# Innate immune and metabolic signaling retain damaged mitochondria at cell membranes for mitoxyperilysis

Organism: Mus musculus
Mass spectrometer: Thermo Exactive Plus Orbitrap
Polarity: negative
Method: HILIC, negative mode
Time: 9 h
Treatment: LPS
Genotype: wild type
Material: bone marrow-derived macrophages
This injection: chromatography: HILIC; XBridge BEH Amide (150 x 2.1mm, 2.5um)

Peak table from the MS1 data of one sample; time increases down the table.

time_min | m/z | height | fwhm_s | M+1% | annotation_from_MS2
16.26 | 661.180 | 3.0e7 | 9 | 22 |
16.26 | 579.176 | 2.3e7 | 9 | 18 |
16.26 | 295.050 | 1.5e7 | 11 | 7 |
16.26 | 743.183 | 1.4e7 | 11 | 26 |
16.26 | 238.089 | 6.5e6 | 11 | - |
16.26 | 79.956 | 3.4e6 | 9 | - |
16.26 | 320.094 | 3.1e6 | 16 | - |
16.26 | 79.956 | 2.0e6 | 11 | - |
16.26 | 541.059 | 1.5e6 | 11 | - |
16.26 | 68.387 | 1.3e6 | 11 | - |
16.30 | 648.112 | 5.9e6 | 16 | 17 |
16.38 | 526.987 | 4.5e6 | 44 | - |
16.38 | 127.001 | 2.7e6 | 55 | - |
16.45 | 280.979 | 4.0e6 | 48 | - |
16.45 | 173.093 | 1.8e6 | 9 | - |
16.45 | 299.122 | 1.5e6 | 12 | - |
16.49 | 217.119 | 1.8e6 | 12 | - |
16.53 | 362.982 | 6.6e6 | 78 | - |
16.53 | 690.997 | 2.6e6 | 41 | 22 |
16.53 | 455.013 | 2.3e6 | 44 | - |
16.53 | 446.982 | 1.9e6 | 46 | - |
16.53 | 799.050 | 1.5e6 | 41 | 25 |
16.53 | 211.082 | 1.3e6 | 9 | - |
16.53 | 701.025 | 1.3e6 | 41 | - |
16.57 | 364.979 | 2.1e6 | 44 | - |
16.57 | 368.063 | 1.5e6 | 11 | - |
16.57 | 286.060 | 1.3e6 | 11 | 6 |
16.61 | 223.020 | 1.2e8 | 180 | 6 |
16.61 | 60.017 | 1.9e6 | 21 | - |
16.64 | 387.026 | 2.7e8 | 94 | 11 |
16.64 | 305.023 | 2.5e8 | 161 | 9 |
16.64 | 469.029 | 2.0e8 | 82 | 13 |
16.64 | 551.032 | 1.6e8 | 46 | 16 |
16.64 | 633.037 | 1.0e8 | 44 | 17 |
16.64 | 715.041 | 7.7e7 | 44 | 20 |
16.64 | 797.045 | 2.7e7 | 44 | 21 |
16.64 | 879.049 | 1.4e7 | 41 | 24 |
16.64 | 444.985 | 5.9e6 | 46 | - |
16.64 | 608.991 | 3.2e6 | 41 | - |
16.64 | 373.011 | 2.4e6 | 82 | 14 |
16.64 | 537.016 | 2.0e6 | 44 | 19 |
16.64 | 291.007 | 2.0e6 | 82 | - |
16.64 | 838.048 | 1.5e6 | 39 | 52 |
16.68 | 619.021 | 1.7e6 | 41 | - |
16.76 | 190.016 | 7.3e6 | 9 | - |
16.76 | 354.022 | 3.7e6 | 9 | 7 |
16.76 | 518.027 | 3.3e6 | 9 | 13 |
16.76 | 436.025 | 3.3e6 | 12 | 10 |
16.76 | 600.031 | 3.0e6 | 9 | 13 |
16.76 | 108.012 | 2.5e6 | 9 | - |
16.76 | 682.037 | 2.1e6 | 12 | 19 |
16.76 | 764.041 | 1.7e6 | 12 | 24 |
16.76 | 272.019 | 1.5e6 | 9 | - |
16.84 | 383.149 | 1.2e6 | 9 | - |
16.87 | 308.099 | 1.7e6 | 11 | - |
16.91 | 203.104 | 1.9e6 | 9 | - |
16.91 | 285.107 | 1.8e6 | 9 | - |
16.91 | 60.017 | 1.4e6 | 18 | - |
16.95 | 170.044 | 2.1e7 | 11 | 5 |
16.95 | 416.053 | 9.8e6 | 14 | 10 |
16.95 | 334.050 | 7.7e6 | 11 | 9 |
16.95 | 498.055 | 7.5e6 | 11 | 15 |
16.95 | 580.059 | 6.8e6 | 11 | 15 |
16.95 | 662.063 | 5.5e6 | 14 | 22 |
16.95 | 744.067 | 4.7e6 | 11 | 24 |
16.95 | 181.029 | 3.6e6 | 9 | - |
16.95 | 252.046 | 2.7e6 | 11 | - |
16.95 | 826.071 | 1.8e6 | 11 | 21 |
17.03 | 241.092 | 2.0e6 | 9 | - |
17.06 | 212.065 | 8.9e7 | 11 | 6 |
17.06 | 88.040 | 4.0e7 | 11 | 2 |
17.06 | 458.074 | 2.9e7 | 11 | 12 |
17.06 | 376.072 | 2.9e7 | 11 | 10 |
17.06 | 130.062 | 2.7e7 | 11 | 3 |
17.06 | 540.077 | 2.6e7 | 11 | 14 |
17.06 | 622.082 | 2.2e7 | 11 | 16 |
17.06 | 704.086 | 1.9e7 | 11 | 18 |
17.06 | 294.068 | 1.7e7 | 11 | 7 |
17.06 | 786.090 | 1.2e7 | 11 | 22 |
17.06 | 283.114 | 9.4e6 | 9 | 6 |
17.06 | 868.094 | 4.5e6 | 11 | 26 |
17.06 | 611.128 | 4.0e6 | 9 | - |
17.06 | 693.132 | 3.6e6 | 9 | 19 |
17.06 | 447.120 | 3.3e6 | 9 | - |
17.06 | 775.136 | 3.2e6 | 9 | - |
17.06 | 529.122 | 2.9e6 | 9 | - |
17.06 | 857.140 | 2.3e6 | 9 | - |
17.06 | 365.117 | 1.9e6 | 9 | - |
17.06 | 219.099 | 1.7e6 | 9 | - |
17.06 | 188.021 | 1.3e6 | 11 | - |
17.18 | 118.970 | 1.9e6 | 48 | - |
17.18 | 60.017 | 1.8e6 | 46 | - |
17.18 | 478.984 | 1.7e6 | 71 | - |
17.18 | 838.048 | 1.3e6 | 30 | - |
17.29 | 118.051 | 2.1e7 | 18 | 4 |
17.29 | 259.091 | 6.7e6 | 14 | 8 |
17.29 | 282.057 | 5.6e6 | 18 | 9 |
17.29 | 205.083 | 4.0e6 | 9 | - |
17.29 | 287.086 | 2.1e6 | 9 | - |
17.33 | 200.054 | 5.2e7 | 18 | 5 |
17.33 | 364.060 | 8.4e6 | 18 | 12 |
17.33 | 446.063 | 8.3e6 | 18 | 13 |
17.33 | 528.066 | 7.3e6 | 18 | 15 |
17.33 | 610.071 | 5.4e6 | 18 | 15 |
17.33 | 692.075 | 4.2e6 | 18 | 18 |
17.33 | 774.079 | 3.1e6 | 18 | 27 |
17.33 | 856.083 | 1.3e6 | 16 | 27 |
17.41 | 170.044 | 1.3e7 | 11 | 4 |
17.41 | 416.053 | 5.9e6 | 11 | 11 |
17.41 | 498.055 | 5.5e6 | 11 | 16 |
17.41 | 580.059 | 5.0e6 | 11 | 16 |
17.41 | 334.050 | 4.9e6 | 11 | 13 |
17.41 | 88.040 | 4.6e6 | 11 | - |
17.41 | 662.063 | 4.6e6 | 11 | 17 |
17.41 | 744.067 | 3.4e6 | 11 | 21 |
17.41 | 179.056 | 2.7e6 | 9 | - |
17.41 | 127.001 | 2.4e6 | 185 | - |
17.41 | 442.156 | 2.3e6 | 9 | 29 |
17.41 | 281.088 | 2.1e6 | 11 | 11 |
17.41 | 382.136 | 1.9e6 | 11 | 16 |
17.41 | 252.046 | 1.9e6 | 11 | 14 |
17.41 | 263.077 | 1.8e6 | 9 | - |
17.41 | 271.091 | 1.6e6 | 7 | - |
17.41 | 303.070 | 1.5e6 | 9 | - |
17.41 | 826.071 | 1.3e6 | 11 | 22 |
17.41 | 221.067 | 1.3e6 | 9 | - |
17.41 | 363.091 | 1.3e6 | 9 | - |
17.48 | 156.028 | 1.4e7 | 11 | 3 |
17.48 | 402.037 | 9.3e6 | 11 | 10 |
17.48 | 484.040 | 8.3e6 | 11 | 11 |
17.48 | 566.044 | 7.6e6 | 14 | 16 |
17.48 | 320.034 | 7.2e6 | 11 | 8 |
17.48 | 648.048 | 6.8e6 | 11 | 15 |
17.48 | 74.024 | 6.6e6 | 14 | - |
17.48 | 730.051 | 5.0e6 | 14 | 21 |
17.48 | 238.031 | 2.3e6 | 11 | 9 |
17.52 | 143.021 | 4.1e6 | 196 | - |
17.52 | 812.055 | 2.2e6 | 11 | 24 |
17.64 | 410.062 | 2.1e7 | 9 | 10 |
17.64 | 432.044 | 2.1e7 | 11 | 11 |
17.64 | 514.046 | 1.5e7 | 11 | 13 |
17.64 | 350.041 | 1.4e7 | 11 | 10 |
17.64 | 596.050 | 1.1e7 | 9 | 17 |
17.64 | 678.055 | 7.0e6 | 9 | 17 |
17.64 | 760.060 | 4.4e6 | 9 | 21 |
17.64 | 191.067 | 3.7e6 | 9 | - |
17.64 | 842.063 | 2.8e6 | 9 | 26 |
17.64 | 273.070 | 1.9e6 | 9 | - |
17.67 | 146.046 | 1.2e8 | 9 | 5 |
17.67 | 306.077 | 7.8e7 | 11 | 10 |
17.67 | 168.028 | 5.4e7 | 9 | 4 |
17.67 | 250.031 | 3.2e7 | 9 | 6 |
17.67 | 328.059 | 2.6e7 | 9 | 9 |
17.67 | 128.035 | 2.2e7 | 11 | 4 |
17.67 | 578.044 | 1.7e7 | 11 | 14 |
17.67 | 332.034 | 1.6e7 | 9 | 10 |
17.67 | 496.040 | 1.5e7 | 9 | 11 |
17.67 | 414.037 | 1.3e7 | 9 | 10 |
17.67 | 323.029 | 1.0e7 | 16 | 10 |
17.67 | 660.048 | 9.8e6 | 11 | 19 |
17.67 | 228.049 | 9.0e6 | 9 | 6 |
17.67 | 742.051 | 6.2e6 | 13 | 23 |
17.67 | 102.056 | 3.6e6 | 9 | - |
17.67 | 623.062 | 2.9e6 | 9 | - |
17.67 | 824.055 | 2.8e6 | 13 | 23 |
17.67 | 687.060 | 2.8e6 | 9 | 18 |
17.67 | 605.054 | 2.7e6 | 9 | - |
17.67 | 541.057 | 2.3e6 | 9 | - |
17.67 | 523.050 | 2.1e6 | 9 | - |
17.67 | 769.064 | 2.0e6 | 9 | - |
17.67 | 705.066 | 1.8e6 | 9 | - |
17.67 | 345.011 | 1.4e6 | 16 | - |
17.67 | 427.013 | 1.3e6 | 16 | 14 |
17.75 | 316.117 | 7.3e6 | 9 | - |
17.75 | 242.080 | 4.0e6 | 9 | - |
17.75 | 398.120 | 2.1e6 | 9 | - |
17.75 | 480.123 | 1.8e6 | 9 | - |
17.75 | 562.127 | 1.4e6 | 9 | - |
17.75 | 644.130 | 1.3e6 | 9 | - |
17.78 | 227.065 | 8.0e7 | 11 | 7 |
17.78 | 145.062 | 8.0e7 | 11 | 5 |
17.78 | 391.071 | 1.7e7 | 11 | 11 |
17.78 | 309.068 | 1.5e7 | 11 | 8 |
17.78 | 473.074 | 1.2e7 | 11 | 13 |
17.78 | 555.078 | 1.1e7 | 11 | 15 |
17.78 | 127.051 | 7.9e6 | 11 | 4 | C5H7N2O2-
17.78 | 637.082 | 7.1e6 | 11 | 22 |
17.78 | 719.086 | 5.4e6 | 11 | 20 |
17.78 | 313.113 | 3.7e6 | 9 | - |
17.78 | 801.090 | 3.2e6 | 11 | 26 |
17.78 | 399.144 | 3.1e6 | 11 | 16 |
17.78 | 413.053 | 1.8e6 | 11 | - |
17.78 | 331.050 | 1.3e6 | 11 | - |
17.82 | 347.040 | 1.6e6 | 14 | 11 |
17.86 | 132.030 | 3.2e7 | 9 | 3 |
17.86 | 236.015 | 9.2e6 | 9 | 4 |
17.86 | 318.018 | 3.6e6 | 9 | 10 |
17.86 | 400.021 | 2.5e6 | 9 | - |
17.86 | 564.028 | 2.5e6 | 9 | 18 |
17.86 | 482.024 | 2.4e6 | 9 | - |
17.86 | 646.032 | 2.4e6 | 9 | 23 |
17.86 | 214.033 | 2.1e6 | 9 | - |
17.86 | 346.056 | 2.0e6 | 45 | 12 |
17.86 | 728.036 | 1.9e6 | 9 | 22 |
17.86 | 133.014 | 1.5e6 | 20 | - |
17.86 | 154.012 | 1.5e6 | 7 | - |
17.90 | 96.970 | 2.2e7 | 18 | - |
17.90 | 282.958 | 2.1e7 | 20 | 4 |
17.90 | 178.973 | 1.4e7 | 18 | 1 |
17.90 | 364.961 | 1.4e7 | 23 | 6 |
17.90 | 446.964 | 1.1e7 | 25 | 8 |
17.90 | 528.966 | 6.6e6 | 25 | 10 |
17.90 | 78.959 | 5.0e6 | 16 | - |
17.90 | 260.976 | 4.5e6 | 20 | 5 |
17.90 | 610.972 | 3.7e6 | 27 | 15 |
17.90 | 714.958 | 3.3e6 | 25 | 15 |
17.90 | 200.955 | 2.9e6 | 18 | - |
17.90 | 796.961 | 2.1e6 | 27 | 16 |
17.90 | 175.072 | 1.5e6 | 9 | - |
17.90 | 272.086 | 1.3e6 | 9 | - |
17.90 | 257.075 | 1.3e6 | 9 | - |
17.90 | 424.898 | 1.3e6 | 9 | - |
17.94 | 186.038 | 2.7e7 | 14 | 4 |
17.94 | 104.035 | 1.3e7 | 14 | 3 |
17.94 | 350.045 | 4.7e6 | 16 | 11 |
17.94 | 229.012 | 4.6e6 | 9 | - |
17.94 | 432.048 | 4.4e6 | 16 | - |
17.94 | 313.524 | 2.7e6 | 11 | - |
17.94 | 632.954 | 2.7e6 | 25 | 15 |
17.94 | 268.041 | 2.7e6 | 14 | 9 |
17.94 | 231.060 | 1.8e6 | 11 | - |
17.94 | 628.058 | 1.8e6 | 11 | - |
17.94 | 303.035 | 1.7e6 | 11 | - |
17.94 | 760.064 | 1.3e6 | 18 | - |
17.97 | 302.534 | 1.1e7 | 11 | - |
17.97 | 514.050 | 4.2e6 | 14 | - |
17.97 | 596.054 | 2.8e6 | 16 | - |
17.97 | 678.059 | 2.0e6 | 16 | 23 |
18.05 | 214.049 | 1.5e7 | 9 | 4 |
18.05 | 296.052 | 4.5e6 | 9 | - |
18.05 | 460.058 | 1.8e6 | 9 | - |
18.05 | 542.060 | 1.6e6 | 9 | - |
18.05 | 378.055 | 1.6e6 | 9 | - |
18.05 | 624.066 | 1.5e6 | 9 | - |
18.13 | 879.049 | 6.2e6 | 70 | 23 |
18.13 | 798.048 | 2.9e6 | 72 | 30 |
18.13 | 213.049 | 1.9e6 | 14 | - |
18.13 | 131.046 | 1.6e6 | 16 | - |
18.16 | 256.091 | 7.5e6 | 11 | 8 |
18.16 | 174.088 | 5.0e6 | 11 | 6 |
18.16 | 502.100 | 1.9e6 | 11 | 16 |
18.16 | 584.104 | 1.6e6 | 14 | 16 |
18.16 | 666.108 | 1.3e6 | 11 | 29 |
18.20 | 131.083 | 7.6e6 | 11 | 4 |
18.20 | 338.095 | 2.4e6 | 14 | - |
18.20 | 420.098 | 2.2e6 | 11 | 18 |
18.32 | 96.960 | 2.5e7 | 9 | - |
18.32 | 200.945 | 2.5e7 | 9 | - |
18.32 | 282.948 | 1.9e7 | 9 | 3 |
18.32 | 364.952 | 1.3e7 | 9 | 5 |
18.32 | 446.954 | 9.9e6 | 11 | 8 |
18.32 | 528.957 | 7.5e6 | 11 | 10 |
18.32 | 610.962 | 5.5e6 | 9 | - |
18.32 | 565.048 | 3.9e6 | 11 | 16 | Uridine diphosphate glucose, C15H24N2O17P2 [M-H]-
18.32 | 587.030 | 3.4e6 | 11 | 16 |
18.32 | 692.966 | 3.4e6 | 11 | 18 |
18.32 | 282.020 | 2.9e6 | 11 | 19 |
18.32 | 774.970 | 2.6e6 | 11 | 12 |
18.32 | 178.963 | 2.6e6 | 9 | - |
18.32 | 118.942 | 2.4e6 | 7 | - |
18.32 | 669.034 | 2.3e6 | 11 | 24 |
18.32 | 233.078 | 1.8e6 | 9 | - |
18.32 | 856.974 | 1.6e6 | 9 | 17 |
18.32 | 691.017 | 1.4e6 | 14 | 17 |
18.39 | 179.056 | 3.5e7 | 9 | 5 |
18.39 | 239.077 | 1.1e7 | 9 | 7 | C8H15O8-
18.39 | 362.051 | 5.3e6 | 14 | 10 |
18.39 | 161.046 | 2.3e6 | 11 | - |
18.39 | 401.130 | 1.3e6 | 14 | 10 |
18.43 | 78.959 | 1.8e6 | 18 | - |
18.43 | 232.010 | 1.5e6 | 9 | - |
18.47 | 250.039 | 1.6e6 | 9 | - |
18.51 | 333.059 | 6.7e6 | 9 | - | C9H18O11P-
18.67 | 445.053 | 2.3e6 | 9 | 14 |
18.90 | 259.022 | 2.9e6 | 12 | 8 |
19.02 | 300.001 | 1.5e6 | 9 | - |
19.06 | 318.512 | 2.4e6 | 10 | - |
19.06 | 329.503 | 1.3e6 | 12 | 25 |
19.10 | 307.115 | 2.3e6 | 17 | 15 |
19.10 | 389.118 | 2.1e6 | 14 | 10 |
19.30 | 60.017 | 2.3e6 | 282 | - |
19.30 | 443.140 | 1.2e6 | 19 | 17 |
19.46 | 222.015 | 1.7e6 | 55 | - |
19.62 | 305.069 | 4.9e7 | 10 | 26 |
19.62 | 316.060 | 2.2e7 | 10 | 21 |
19.62 | 327.051 | 1.5e7 | 10 | 20 |
19.62 | 611.147 | 9.8e6 | 10 | 21 |
19.62 | 633.128 | 7.3e6 | 10 | 22 |
19.62 | 677.093 | 6.7e6 | 10 | 21 |
19.62 | 655.110 | 5.2e6 | 10 | 21 |
19.62 | 333.029 | 5.2e6 | 12 | - |
19.62 | 306.067 | 3.6e6 | 10 | - |
19.62 | 368.052 | 3.1e6 | 10 | - |
19.62 | 759.097 | 2.3e6 | 10 | 24 |
19.62 | 317.058 | 2.0e6 | 10 | - |
19.62 | 78.959 | 1.7e6 | 48 | - |
19.62 | 326.043 | 1.6e6 | 10 | - |
19.65 | 140.012 | 2.7e6 | 31 | - |
19.65 | 344.020 | 2.5e6 | 12 | - |
19.65 | 334.026 | 2.2e6 | 12 | 21 |
19.81 | 747.270 | 1.3e6 | 19 | 31 |
19.85 | 425.081 | 2.1e6 | 12 | 13 |
19.85 | 232.130 | 1.5e6 | 12 | 7 |
20.10 | 273.157 | 3.1e6 | 12 | 10 |
20.14 | 549.180 | 3.8e6 | 12 | 48 |
20.30 | 260.136 | 1.5e6 | 15 | 8 |
20.38 | 154.062 | 2.7e6 | 27 | 4 | histidine, C6H9N3O2 [M-H]-
20.38 | 89.024 | 1.3e6 | 391 | 2 | C3H5O3-
20.46 | 274.141 | 1.6e6 | 20 | 9 | C11H20N3O5-
20.51 | 168.043 | 5.9e6 | 61 | 3 |
20.51 | 242.080 | 4.2e6 | 61 | 6 | C7H17NO6P-
20.51 | 605.194 | 1.3e6 | 15 | 22 | C22H37O19-
20.51 | 146.046 | 1.3e6 | 84 | 3 |
20.55 | 217.003 | 2.7e6 | 12 | 5 |
20.67 | 78.959 | 1.9e6 | 111 | - |
20.71 | 191.020 | 6.7e6 | 72 | 6 | Citric acid, C6H8O7 [M-H]-
20.71 | 133.014 | 4.9e6 | 65 | 3 |
20.71 | 890.974 | 1.4e6 | 12 | 122 |
20.75 | 630.209 | 2.3e6 | 10 | 53 |
20.75 | 306.077 | 1.8e6 | 87 | 10 |
20.75 | 129.019 | 1.6e6 | 82 | 4 | C5H5O4-
20.83 | 216.135 | 4.9e6 | 17 | 9 |
20.83 | 487.665 | 1.3e6 | 10 | 40 |
20.96 | 85.029 | 1.3e6 | 97 | - |
21.00 | 134.865 | 2.0e6 | 60 | - |
21.00 | 452.189 | 1.2e6 | 10 | 17 | C17H30N3O11-
21.41 | 614.243 | 1.7e6 | 10 | 23 |
21.46 | 767.250 | 1.5e6 | 12 | 29 |
21.66 | 202.120 | 2.3e6 | 17 | 7 |
21.87 | 503.180 | 7.2e6 | 10 | 45 |
21.87 | 494.156 | 2.1e6 | 10 | 42 |
21.87 | 533.191 | 1.4e6 | 10 | 50 |
22.04 | 545.172 | 1.7e6 | 10 | 44 |
22.04 | 584.208 | 1.4e6 | 7 | 48 |
22.25 | 125.900 | 1.6e6 | 12 | - |
22.41 | 145.098 | 4.3e7 | 20 | 7 |
22.45 | 173.104 | 1.4e7 | 22 | 7 | C6H14N4O2 [M-H]-
22.45 | 131.083 | 5.8e6 | 22 | 4 |
22.49 | 132.868 | 3.1e6 | 62 | - |
22.49 | 123.902 | 1.8e6 | 65 | 1 |
22.53 | 134.865 | 3.3e6 | 62 | - |
22.53 | 160.842 | 1.6e6 | 70 | - |
22.53 | 162.839 | 1.5e6 | 70 | - |
22.78 | 323.146 | 4.8e6 | 15 | 12 | C12H23N2O8-
23.28 | 83.025 | 1.9e6 | 67 | 2 |
23.28 | 68.014 | 1.5e6 | 85 | 2 |
23.32 | 231.979 | 1.4e6 | 180 | - |
23.49 | 232.975 | 7.0e6 | 208 | 5 |
23.49 | 236.971 | 1.6e6 | 190 | - |
24.95 | 75.008 | 6.9e6 | 263 | - |
28.03 | 201.026 | 1.2e7 | 130 | 14 |
30.58 | 217.003 | 5.3e6 | 375 | 6 |
37.88 | 117.019 | 1.3e6 | 1078 | - | C4H5O4-
41.70 | 72.993 | 1.6e6 | 1093 | - |
41.74 | 75.008 | 8.5e6 | 835 | - |
41.87 | 293.176 | 7.3e6 | 10 | 18 |
41.87 | 98.025 | 2.8e6 | 22 | 3 |
41.91 | 68.014 | 1.8e6 | 15 | 2 |
41.95 | 83.025 | 2.9e6 | 15 | 2 |
42.04 | 227.202 | 1.4e6 | 10 | 12 |
42.08 | 255.233 | 1.1e7 | 12 | 17 |
42.16 | 125.900 | 1.7e6 | 45 | - |
42.16 | 283.264 | 1.6e6 | 17 | 17 |
42.24 | 134.865 | 4.8e6 | 123 | - |
42.24 | 132.868 | 4.4e6 | 125 | - |
42.28 | 136.863 | 1.7e6 | 107 | - |
42.91 | 160.842 | 2.2e6 | 65 | - |
42.91 | 162.839 | 2.0e6 | 68 | 2 |
